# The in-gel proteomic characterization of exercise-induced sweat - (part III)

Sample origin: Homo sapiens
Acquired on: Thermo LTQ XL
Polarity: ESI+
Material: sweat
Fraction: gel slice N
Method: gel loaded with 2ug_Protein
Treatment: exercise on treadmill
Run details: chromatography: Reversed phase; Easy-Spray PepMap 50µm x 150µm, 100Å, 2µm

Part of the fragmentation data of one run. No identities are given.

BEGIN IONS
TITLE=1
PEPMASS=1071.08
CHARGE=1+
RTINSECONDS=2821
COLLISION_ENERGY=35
691.43 31
720.32 35
873.91 54
882.47 44
887.95 34
888.97 31
933.34 33
966.77 38
1021.31 29
1032.44 30
1034.25 34
1037.28 50
1038.15 49
1039.67 29
1041.81 52
1051.04 41
1052.29 35
1053.13 100
END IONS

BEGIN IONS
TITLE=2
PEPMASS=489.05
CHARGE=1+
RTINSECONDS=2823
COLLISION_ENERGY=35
374.92 6
401.00 100
417.23 5
418.38 6
428.93 5
430.03 5
452.75 6
469.08 5
470.31 12
471.07 33
END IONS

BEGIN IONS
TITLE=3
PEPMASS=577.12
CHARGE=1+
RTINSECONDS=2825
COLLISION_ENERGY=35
221.08 28
281.04 18
355.12 38
415.22 16
462.98 16
483.16 10
488.93 14
498.03 10
517.94 32
518.98 7
526.99 10
534.67 8
541.11 23
556.32 8
557.39 17
558.29 52
559.08 100
560.08 16
END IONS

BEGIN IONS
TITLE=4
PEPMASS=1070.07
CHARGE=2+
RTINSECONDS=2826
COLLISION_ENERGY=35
670.36 22
904.72 45
963.11 20
964.76 41
978.72 42
995.22 21
1025.86 48
1045.13 23
1047.30 31
1051.25 100
1051.94 35
1053.10 22
1078.94 42
1144.01 30
1173.09 21
1201.98 29
1333.24 34
1623.76 24
END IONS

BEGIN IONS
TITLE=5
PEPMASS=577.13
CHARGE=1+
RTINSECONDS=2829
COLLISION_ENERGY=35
221.09 26
267.10 20
281.11 40
355.12 45
414.95 18
440.38 13
463.10 26
482.93 13
489.02 23
517.89 19
531.12 18
535.84 15
539.06 13
541.04 29
557.04 37
558.25 41
559.02 100
559.96 19
END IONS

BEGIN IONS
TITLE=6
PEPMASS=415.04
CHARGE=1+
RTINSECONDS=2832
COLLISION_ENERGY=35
327.05 100
344.72 12
396.34 7
397.14 13
END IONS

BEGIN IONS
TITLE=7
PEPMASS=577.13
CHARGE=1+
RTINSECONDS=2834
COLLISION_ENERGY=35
221.06 17
281.06 19
355.12 23
414.11 9
415.10 22
441.01 11
462.89 25
483.04 9
489.19 12
517.25 23
517.94 28
530.59 12
531.42 14
541.29 18
557.10 10
558.46 25
559.09 100
568.01 8
END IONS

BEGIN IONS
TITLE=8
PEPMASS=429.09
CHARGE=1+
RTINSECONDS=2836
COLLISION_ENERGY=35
318.96 6
341.08 100
358.75 10
411.07 7
END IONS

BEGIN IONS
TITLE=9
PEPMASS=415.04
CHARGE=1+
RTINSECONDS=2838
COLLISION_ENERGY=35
327.12 100
344.81 10
396.25 9
397.11 11
399.18 6
END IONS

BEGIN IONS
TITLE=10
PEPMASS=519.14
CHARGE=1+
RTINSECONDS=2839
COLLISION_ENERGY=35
281.08 46
298.51 8
383.04 14
404.85 11
422.67 10
455.91 8
457.15 8
458.82 8
459.87 20
472.48 9
474.56 8
478.01 12
482.95 11
499.10 17
500.22 31
501.04 100
502.11 14
503.05 19
END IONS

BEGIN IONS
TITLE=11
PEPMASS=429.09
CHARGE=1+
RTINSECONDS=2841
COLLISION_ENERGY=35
319.03 5
341.06 100
358.68 10
410.94 7
END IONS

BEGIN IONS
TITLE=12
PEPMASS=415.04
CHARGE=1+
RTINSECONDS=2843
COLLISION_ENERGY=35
327.01 100
344.98 7
396.32 6
397.09 11
399.17 4
END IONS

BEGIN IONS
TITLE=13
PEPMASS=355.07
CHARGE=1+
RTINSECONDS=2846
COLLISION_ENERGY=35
267.12 100
284.91 17
339.02 4
END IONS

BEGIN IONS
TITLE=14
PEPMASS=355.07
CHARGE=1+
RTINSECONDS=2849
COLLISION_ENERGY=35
267.05 100
284.90 16
339.17 6
END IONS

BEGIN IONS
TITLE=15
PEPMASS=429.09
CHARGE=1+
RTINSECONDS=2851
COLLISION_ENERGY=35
318.90 6
341.11 100
358.87 7
410.35 4
411.12 5
END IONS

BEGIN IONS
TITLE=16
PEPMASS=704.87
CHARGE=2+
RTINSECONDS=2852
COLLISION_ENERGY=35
569.02 25
585.16 13
589.98 35
591.06 21
626.56 17
632.49 16
641.46 27
645.19 46
646.22 25
658.46 18
659.13 15
660.27 13
668.32 15
685.04 15
686.14 96
687.05 100
824.63 14
960.48 21
END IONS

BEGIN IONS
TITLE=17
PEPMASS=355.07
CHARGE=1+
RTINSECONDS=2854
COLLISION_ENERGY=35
266.98 100
285.06 13
337.08 5
339.14 4
END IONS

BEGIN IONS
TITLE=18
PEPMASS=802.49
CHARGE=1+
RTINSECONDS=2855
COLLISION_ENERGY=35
386.22 24
389.16 34
396.13 72
414.16 100
443.28 15
527.27 37
548.02 16
589.85 25
676.48 17
687.90 26
739.33 15
742.91 33
758.60 16
766.40 16
767.06 16
783.24 15
783.85 35
784.63 94
END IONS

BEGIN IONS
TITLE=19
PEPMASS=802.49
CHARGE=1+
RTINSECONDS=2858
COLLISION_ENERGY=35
378.23 13
395.96 12
414.21 33
527.09 12
589.60 17
666.00 14
688.20 13
737.37 14
741.35 10
742.50 22
747.23 10
756.57 10
758.61 13
766.05 23
766.84 10
782.15 35
784.15 100
784.98 11
END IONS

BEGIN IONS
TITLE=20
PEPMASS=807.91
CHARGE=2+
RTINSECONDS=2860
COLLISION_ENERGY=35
395.30 57
494.36 31
547.30 31
609.38 83
693.35 32
708.59 83
790.16 57
889.39 33
907.60 63
922.55 57
988.71 36
1006.55 41
1032.66 50
1050.68 100
1163.93 33
1202.52 36
1220.61 91
1310.79 31
END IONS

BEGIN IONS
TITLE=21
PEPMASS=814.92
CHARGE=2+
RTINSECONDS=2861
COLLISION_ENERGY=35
395.29 51
561.32 34
579.42 43
609.35 100
708.46 79
743.02 25
796.83 50
797.45 38
903.49 24
904.60 27
922.51 75
1002.63 27
1020.62 39
1050.63 69
1051.78 32
1163.78 35
1216.65 32
1234.51 69
END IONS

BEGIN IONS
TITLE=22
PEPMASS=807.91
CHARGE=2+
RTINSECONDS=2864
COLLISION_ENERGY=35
395.36 53
547.31 27
565.36 44
609.45 100
708.47 72
790.06 50
889.40 40
907.62 43
922.57 73
988.53 55
1006.61 54
1050.80 94
1121.75 26
1163.82 37
1202.60 45
1220.69 86
1310.77 27
1367.57 33
END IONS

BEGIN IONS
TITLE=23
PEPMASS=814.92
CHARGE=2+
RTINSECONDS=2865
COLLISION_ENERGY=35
395.36 29
494.35 21
609.42 45
700.33 21
708.53 46
711.14 23
755.90 17
795.81 19
796.70 100
797.64 25
858.21 17
921.54 18
922.55 26
1020.29 24
1050.68 40
1163.62 28
1234.58 34
1310.84 22
END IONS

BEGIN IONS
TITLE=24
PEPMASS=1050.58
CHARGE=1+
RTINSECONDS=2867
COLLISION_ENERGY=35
494.39 6
638.38 4
1032.67 41
1033.69 100
END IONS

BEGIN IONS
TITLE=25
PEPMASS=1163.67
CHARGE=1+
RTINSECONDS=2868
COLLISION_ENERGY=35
457.29 32
494.41 87
510.45 44
541.78 40
627.28 45
652.61 42
764.58 28
820.23 27
821.54 51
852.77 33
898.55 28
1034.49 31
1042.48 27
1048.50 40
1103.61 58
1144.18 48
1145.33 100
1146.17 73
END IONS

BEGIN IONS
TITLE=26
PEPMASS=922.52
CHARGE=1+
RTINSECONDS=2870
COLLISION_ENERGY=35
395.22 41
429.30 18
675.58 21
836.10 23
843.24 21
862.61 30
863.51 33
880.86 28
881.64 21
886.08 62
890.35 32
892.77 22
894.34 33
897.78 24
900.16 17
902.31 25
903.84 100
904.74 72
END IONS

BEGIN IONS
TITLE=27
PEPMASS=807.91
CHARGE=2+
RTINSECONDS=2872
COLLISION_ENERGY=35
395.27 64
494.48 38
537.23 21
547.28 36
565.14 27
609.46 100
708.59 61
789.38 45
790.31 57
907.60 47
922.74 62
988.68 28
1006.55 52
1050.59 80
1121.36 32
1163.69 43
1202.63 48
1220.88 47
END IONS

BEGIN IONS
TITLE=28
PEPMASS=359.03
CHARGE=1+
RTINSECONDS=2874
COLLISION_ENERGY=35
268.16 6
269.07 14
270.02 23
271.10 7
287.05 4
299.98 4
327.13 6
341.04 100
342.26 4
359.03 6
END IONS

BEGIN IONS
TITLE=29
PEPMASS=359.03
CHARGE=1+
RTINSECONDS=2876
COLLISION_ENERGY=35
264.97 4
268.07 7
269.19 11
270.16 10
271.09 7
327.06 11
340.32 8
341.09 100
358.99 5
END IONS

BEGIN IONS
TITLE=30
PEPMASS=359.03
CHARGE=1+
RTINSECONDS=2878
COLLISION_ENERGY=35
269.20 13
270.06 15
271.22 8
317.87 6
327.15 9
340.38 13
341.02 100
342.15 5
358.68 4
END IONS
